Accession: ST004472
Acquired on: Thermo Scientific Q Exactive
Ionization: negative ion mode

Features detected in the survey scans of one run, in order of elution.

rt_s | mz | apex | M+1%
796 | 256.086 | 5.8e4 | -
796 | 302.119 | 5.3e4 | -
796 | 535.154 | 5.2e4 | -
796 | 425.123 | 5.0e4 | -
796 | 293.028 | 4.6e4 | -
796 | 327.086 | 4.0e4 | -
797 | 147.946 | 3.1e5 | -
797 | 394.114 | 8.7e4 | -
797 | 237.109 | 8.1e4 | -
797 | 171.066 | 7.3e4 | -
797 | 202.033 | 6.5e4 | -
797 | 317.129 | 5.3e4 | -
797 | 441.193 | 5.0e4 | -
797 | 446.119 | 4.7e4 | -
798 | 149.944 | 1.4e5 | -
798 | 385.131 | 1.3e5 | -
798 | 249.016 | 1.1e5 | -
798 | 285.120 | 8.8e4 | -
798 | 204.032 | 4.3e4 | -
798 | 427.164 | 3.6e4 | -
800 | 305.079 | 2.1e5 | 9
800 | 146.908 | 1.5e5 | -
800 | 214.833 | 1.2e5 | -
800 | 162.068 | 1.1e5 | -
800 | 304.052 | 1.0e5 | -
800 | 338.004 | 1.0e5 | -
801 | 216.019 | 1.9e5 | -
801 | 208.934 | 1.5e5 | -
801 | 246.041 | 1.2e5 | -
801 | 376.110 | 1.0e5 | -
801 | 260.062 | 9.2e4 | -
801 | 221.030 | 9.1e4 | -
801 | 319.099 | 8.8e4 | -
801 | 350.122 | 8.5e4 | -
801 | 114.019 | 7.4e4 | -
801 | 369.993 | 6.7e4 | -
801 | 99.009 | 5.9e4 | -
801 | 349.119 | 5.1e4 | -
801 | 335.062 | 4.2e4 | -
801 | 217.106 | 3.9e4 | -
801 | 100.040 | 3.9e4 | -
803 | 202.026 | 2.0e5 | -
803 | 217.836 | 1.4e5 | -
803 | 293.016 | 1.2e5 | -
803 | 140.964 | 8.2e4 | -
803 | 165.019 | 8.0e4 | -
803 | 417.080 | 7.8e4 | -
803 | 234.976 | 7.4e4 | -
803 | 76.012 | 7.0e4 | -
803 | 105.955 | 4.2e4 | -
803 | 216.902 | 3.9e4 | -
804 | 212.835 | 1.5e5 | -
804 | 128.045 | 6.9e4 | -
804 | 237.950 | 4.8e4 | -
804 | 123.858 | 4.3e4 | -
804 | 171.020 | 3.8e4 | -
806 | 196.994 | 3.5e5 | -
806 | 215.837 | 3.1e5 | -
806 | 160.025 | 1.4e5 | -
806 | 247.990 | 1.1e5 | -
806 | 282.057 | 9.5e4 | -
806 | 232.924 | 9.0e4 | -
806 | 103.957 | 7.8e4 | -
806 | 358.043 | 7.6e4 | -
806 | 200.041 | 6.6e4 | -
806 | 74.988 | 4.6e4 | -
806 | 216.901 | 4.1e4 | -
806 | 145.098 | 4.0e4 | -
806 | 147.030 | 3.9e4 | -
807 | 195.088 | 2.8e5 | -
807 | 214.039 | 8.0e4 | -
807 | 252.978 | 4.4e4 | -
807 | 232.014 | 4.3e4 | -
807 | 332.111 | 3.7e4 | -
809 | 154.947 | 3.0e5 | -
809 | 92.975 | 2.5e5 | -
809 | 232.979 | 1.3e5 | -
809 | 203.869 | 7.2e4 | -
809 | 205.867 | 5.8e4 | -
809 | 156.028 | 5.2e4 | -
809 | 94.030 | 5.0e4 | -
809 | 199.055 | 4.9e4 | -
809 | 174.954 | 4.6e4 | -
809 | 216.036 | 4.0e4 | -
810 | 334.177 | 1.7e5 | 17
810 | 286.102 | 7.5e4 | -
810 | 116.035 | 5.8e4 | -
811 | 141.070 | 8.2e4 | -
811 | 127.051 | 7.3e4 | -
811 | 227.065 | 5.5e4 | -
811 | 230.039 | 3.9e4 | -
811 | 217.104 | 3.9e4 | -
811 | 178.983 | 3.7e4 | -
813 | 272.108 | 2.9e5 | -
813 | 173.957 | 6.0e4 | -
813 | 472.207 | 4.6e4 | -
813 | 127.001 | 4.2e4 | -
814 | 128.035 | 2.0e5 | -
814 | 217.976 | 1.8e5 | -
814 | 102.056 | 1.4e5 | -
814 | 173.986 | 1.3e5 | -
814 | 242.098 | 1.3e5 | -
814 | 155.976 | 9.4e4 | -
814 | 136.893 | 6.8e4 | -
816 | 118.009 | 1.8e5 | -
816 | 168.027 | 6.4e4 | -
817 | 100.933 | 1.3e5 | -
817 | 113.926 | 7.2e4 | -
817 | 355.978 | 6.2e4 | -
818 | 245.075 | 4.1e5 | 7
818 | 189.013 | 3.1e5 | -
818 | 118.092 | 1.3e5 | -
818 | 238.950 | 7.4e4 | -
818 | 141.071 | 6.9e4 | -
818 | 74.045 | 5.0e4 | -
818 | 261.040 | 4.8e4 | -
818 | 321.061 | 4.6e4 | -
820 | 231.060 | 3.5e5 | -
820 | 320.047 | 3.0e5 | -
820 | 290.119 | 2.3e5 | -
820 | 77.015 | 2.1e5 | -
820 | 234.958 | 1.5e5 | -
820 | 285.001 | 1.4e5 | -
820 | 202.003 | 1.2e5 | -
820 | 462.114 | 8.2e4 | -
820 | 415.141 | 7.8e4 | -
820 | 458.191 | 7.5e4 | -
820 | 279.000 | 7.1e4 | 29
820 | 144.027 | 7.1e4 | -
820 | 161.994 | 5.0e4 | -
820 | 389.126 | 4.9e4 | -
820 | 186.026 | 4.4e4 | -
820 | 253.042 | 4.2e4 | -
820 | 344.027 | 4.1e4 | -
820 | 247.025 | 4.1e4 | -
820 | 284.006 | 3.6e4 | -
820 | 302.037 | 3.6e4 | -
821 | 314.930 | 3.6e5 | 17
821 | 186.038 | 3.3e5 | -
821 | 159.970 | 1.7e5 | -
821 | 116.921 | 1.6e5 | -
821 | 316.116 | 1.4e5 | -
821 | 203.960 | 1.3e5 | -
821 | 262.024 | 1.1e5 | -
821 | 156.998 | 7.3e4 | -
821 | 177.903 | 6.5e4 | -
821 | 208.020 | 6.3e4 | -
821 | 267.057 | 5.1e4 | -
821 | 471.084 | 5.0e4 | -
821 | 246.047 | 4.9e4 | -
821 | 200.023 | 4.1e4 | -
821 | 243.953 | 4.1e4 | -
823 | 104.069 | 1.9e5 | -
823 | 104.001 | 1.2e5 | -
823 | 214.048 | 8.0e4 | -
823 | 174.934 | 5.9e4 | -
823 | 105.032 | 5.7e4 | -
823 | 197.902 | 4.9e4 | -
823 | 268.041 | 4.7e4 | -
824 | 104.002 | 1.8e5 | -
824 | 237.956 | 7.8e4 | -
824 | 159.993 | 6.8e4 | -
824 | 356.977 | 6.8e4 | -
824 | 307.046 | 3.9e4 | -
826 | 284.919 | 1.0e5 | -
827 | 118.927 | 3.3e5 | -
827 | 273.883 | 3.2e5 | -
827 | 196.902 | 2.8e5 | -
827 | 196.904 | 2.0e5 | -
827 | 132.923 | 1.9e5 | -
827 | 223.984 | 1.6e5 | -
827 | 350.860 | 1.2e5 | 25
827 | 100.926 | 1.1e5 | -
827 | 176.895 | 1.0e5 | -
827 | 270.889 | 9.1e4 | -
827 | 134.844 | 9.0e4 | -
827 | 193.911 | 8.3e4 | -
827 | 97.931 | 5.8e4 | -
828 | 88.988 | 2.6e5 | -
828 | 85.999 | 1.4e5 | -
828 | 88.004 | 8.1e4 | -
828 | 337.917 | 5.2e4 | -
828 | 75.029 | 4.8e4 | -
828 | 130.060 | 4.4e4 | -
828 | 299.970 | 4.3e4 | -
828 | 158.009 | 3.9e4 | -
830 | 178.963 | 2.2e5 | -
830 | 118.942 | 1.7e5 | -
830 | 218.905 | 1.4e5 | -
830 | 314.864 | 7.7e4 | -
830 | 138.890 | 7.3e4 | -
830 | 227.830 | 7.1e4 | -
830 | 98.987 | 6.6e4 | -
830 | 180.842 | 6.4e4 | -
830 | 470.896 | 6.3e4 | -
830 | 171.910 | 5.5e4 | -
830 | 232.874 | 5.5e4 | -
830 | 110.036 | 3.9e4 | -
831 | 132.900 | 3.9e5 | -
831 | 257.845 | 3.6e5 | -
831 | 143.915 | 3.3e5 | -
831 | 276.842 | 3.2e5 | -
831 | 314.877 | 2.9e5 | -
831 | 330.842 | 2.7e5 | -
831 | 254.894 | 2.6e5 | -
831 | 198.881 | 2.1e5 | -
831 | 254.949 | 1.9e5 | -
831 | 292.895 | 1.7e5 | -
831 | 176.917 | 1.6e5 | -
831 | 198.883 | 1.5e5 | -
831 | 274.862 | 1.4e5 | -
831 | 236.883 | 1.3e5 | -
831 | 180.882 | 1.2e5 | -
831 | 261.837 | 1.1e5 | -
831 | 178.950 | 9.2e4 | -
831 | 176.933 | 9.0e4 | -
831 | 181.878 | 6.0e4 | -
831 | 177.888 | 5.6e4 | -
831 | 198.919 | 5.4e4 | -
831 | 180.890 | 5.3e4 | -
831 | 316.872 | 5.0e4 | -
831 | 198.927 | 4.9e4 | -
831 | 256.852 | 4.4e4 | -
831 | 176.941 | 4.3e4 | -
831 | 112.999 | 4.2e4 | -
831 | 251.867 | 4.0e4 | -
831 | 318.149 | 3.9e4 | -
831 | 100.960 | 3.8e4 | -
831 | 187.905 | 3.7e4 | -
833 | 105.989 | 3.5e5 | -
833 | 156.927 | 1.2e5 | -
833 | 450.791 | 7.3e4 | -
833 | 492.879 | 6.1e4 | -
833 | 144.915 | 4.1e4 | -
833 | 434.813 | 3.7e4 | -
834 | 336.859 | 2.0e5 | -
834 | 451.116 | 1.9e5 | -
834 | 320.827 | 1.3e5 | -
834 | 314.829 | 9.8e4 | -
834 | 94.972 | 9.5e4 | -
834 | 238.891 | 8.9e4 | -
834 | 134.845 | 8.1e4 | -
834 | 134.945 | 7.3e4 | -
834 | 352.824 | 7.3e4 | -
834 | 117.056 | 6.2e4 | -
834 | 456.807 | 5.4e4 | -
834 | 528.949 | 4.9e4 | -
834 | 282.961 | 4.7e4 | -
834 | 409.001 | 4.2e4 | -
834 | 276.931 | 3.8e4 | -
834 | 159.893 | 3.6e4 | -
835 | 273.883 | 3.9e5 | -
835 | 196.902 | 3.6e5 | -
835 | 314.930 | 3.2e5 | -
835 | 217.854 | 2.9e5 | -
835 | 237.953 | 2.9e5 | -
835 | 218.942 | 2.5e5 | -
835 | 196.904 | 1.7e5 | -
835 | 116.888 | 1.6e5 | -
835 | 274.879 | 1.5e5 | -
835 | 214.859 | 1.3e5 | -
835 | 234.958 | 1.1e5 | -
835 | 166.014 | 1.0e5 | -
835 | 270.889 | 9.8e4 | -
835 | 176.895 | 9.5e4 | -
835 | 312.855 | 7.3e4 | -
835 | 316.890 | 6.1e4 | -
835 | 350.172 | 5.0e4 | -
835 | 219.942 | 4.2e4 | -
837 | 161.913 | 3.8e5 | -
837 | 278.000 | 2.5e5 | -
837 | 240.871 | 2.3e5 | -
837 | 232.883 | 2.0e5 | -
837 | 238.870 | 1.6e5 | -
837 | 248.072 | 1.5e5 | -
837 | 237.871 | 1.5e5 | -
837 | 234.872 | 1.5e5 | -
837 | 159.971 | 1.3e5 | -
837 | 133.014 | 1.3e5 | -
837 | 116.921 | 8.9e4 | -
837 | 285.001 | 7.2e4 | -
837 | 75.029 | 4.1e4 | -
837 | 129.019 | 3.6e4 | -
838 | 196.994 | 1.3e5 | -
838 | 200.023 | 4.9e4 | -
840 | 290.119 | 2.4e5 | -
840 | 278.981 | 1.8e5 | -
840 | 304.134 | 1.7e5 | -
840 | 242.052 | 1.6e5 | -
840 | 156.895 | 9.9e4 | -
840 | 164.895 | 8.1e4 | -
840 | 104.069 | 8.1e4 | -
840 | 104.002 | 7.7e4 | -
840 | 215.033 | 7.4e4 | -
840 | 161.894 | 6.8e4 | -
840 | 134.916 | 5.4e4 | -
840 | 118.092 | 5.4e4 | -
841 | 161.045 | 2.5e5 | -
841 | 286.177 | 2.0e5 | 16
841 | 261.049 | 1.8e5 | -
841 | 77.015 | 1.6e5 | -
841 | 219.002 | 1.4e5 | -
841 | 247.033 | 1.4e5 | -
841 | 160.892 | 1.2e5 | -
841 | 159.893 | 1.2e5 | -
841 | 194.937 | 1.2e5 | -
841 | 158.893 | 6.5e4 | -
841 | 359.125 | 5.6e4 | -
841 | 275.065 | 4.7e4 | -
841 | 201.904 | 3.7e4 | -
841 | 99.971 | 3.6e4 | -
843 | 204.986 | 2.2e5 | -
843 | 162.893 | 1.7e5 | -
843 | 232.893 | 5.2e4 | -
843 | 337.054 | 4.6e4 | -
843 | 277.033 | 4.5e4 | -
843 | 202.903 | 4.3e4 | -
844 | 87.009 | 1.4e5 | -
844 | 203.991 | 7.2e4 | -
844 | 330.870 | 7.1e4 | -
844 | 336.817 | 7.0e4 | -
844 | 204.904 | 6.9e4 | -
844 | 157.054 | 5.1e4 | -
844 | 200.892 | 3.9e4 | -
846 | 334.838 | 2.7e5 | -
846 | 157.013 | 8.5e4 | -
846 | 97.977 | 6.4e4 | -
846 | 272.969 | 6.2e4 | -
846 | 157.930 | 6.0e4 | -
846 | 198.905 | 5.0e4 | -
846 | 230.913 | 4.9e4 | -
846 | 157.019 | 4.7e4 | -
846 | 337.945 | 4.4e4 | -
846 | 157.025 | 3.7e4 | -
847 | 216.028 | 3.4e5 | 8
847 | 132.946 | 2.4e5 | -
847 | 296.882 | 2.4e5 | -
847 | 394.859 | 2.0e5 | -
847 | 354.924 | 1.5e5 | -
847 | 143.970 | 1.1e5 | -
847 | 432.815 | 1.0e5 | -
847 | 299.002 | 8.7e4 | -
847 | 134.943 | 7.9e4 | -
847 | 336.971 | 7.3e4 | -
847 | 590.812 | 6.5e4 | -
847 | 396.857 | 6.1e4 | -
847 | 494.815 | 5.7e4 | -
847 | 214.905 | 5.0e4 | -
847 | 172.985 | 4.1e4 | -
847 | 590.831 | 4.0e4 | -
847 | 299.989 | 3.9e4 | -
847 | 648.854 | 3.8e4 | -
848 | 350.869 | 2.6e5 | -
848 | 490.856 | 2.5e5 | -
848 | 451.126 | 2.4e5 | -
848 | 450.921 | 2.3e5 | -
848 | 198.897 | 2.0e5 | -
848 | 174.934 | 1.7e5 | -
848 | 159.939 | 1.7e5 | -
848 | 452.901 | 1.6e5 | -
848 | 290.934 | 1.1e5 | -
848 | 238.859 | 1.0e5 | -
848 | 506.887 | 1.0e5 | -
848 | 492.836 | 1.0e5 | -
848 | 550.877 | 9.4e4 | -
848 | 172.001 | 9.4e4 | -
848 | 588.834 | 8.5e4 | -
848 | 160.968 | 8.5e4 | -
848 | 336.836 | 7.8e4 | -
848 | 492.854 | 7.7e4 | -
848 | 434.794 | 7.5e4 | -
848 | 159.965 | 7.4e4 | -
848 | 448.846 | 7.3e4 | -
848 | 139.975 | 6.6e4 | -
848 | 328.890 | 6.0e4 | -
848 | 454.899 | 6.0e4 | -
848 | 549.102 | 5.3e4 | -
848 | 258.945 | 5.1e4 | -
848 | 239.968 | 4.9e4 | -
848 | 548.898 | 4.5e4 | -
848 | 494.834 | 4.4e4 | -
848 | 552.876 | 4.2e4 | -
848 | 160.001 | 4.1e4 | -
850 | 212.957 | 3.8e5 | -
850 | 256.947 | 2.5e5 | -
850 | 511.146 | 2.4e5 | -
850 | 412.167 | 1.5e5 | -
850 | 352.146 | 1.4e5 | -
850 | 314.980 | 1.2e5 | -
850 | 458.191 | 1.1e5 | -
850 | 229.093 | 1.1e5 | -
850 | 609.124 | 8.9e4 | -
850 | 452.919 | 8.7e4 | -
850 | 248.973 | 8.0e4 | -
850 | 472.207 | 7.7e4 | -
850 | 396.838 | 7.3e4 | -
850 | 214.955 | 5.8e4 | -
850 | 216.994 | 5.6e4 | -
850 | 116.978 | 5.6e4 | -
850 | 412.957 | 5.5e4 | -
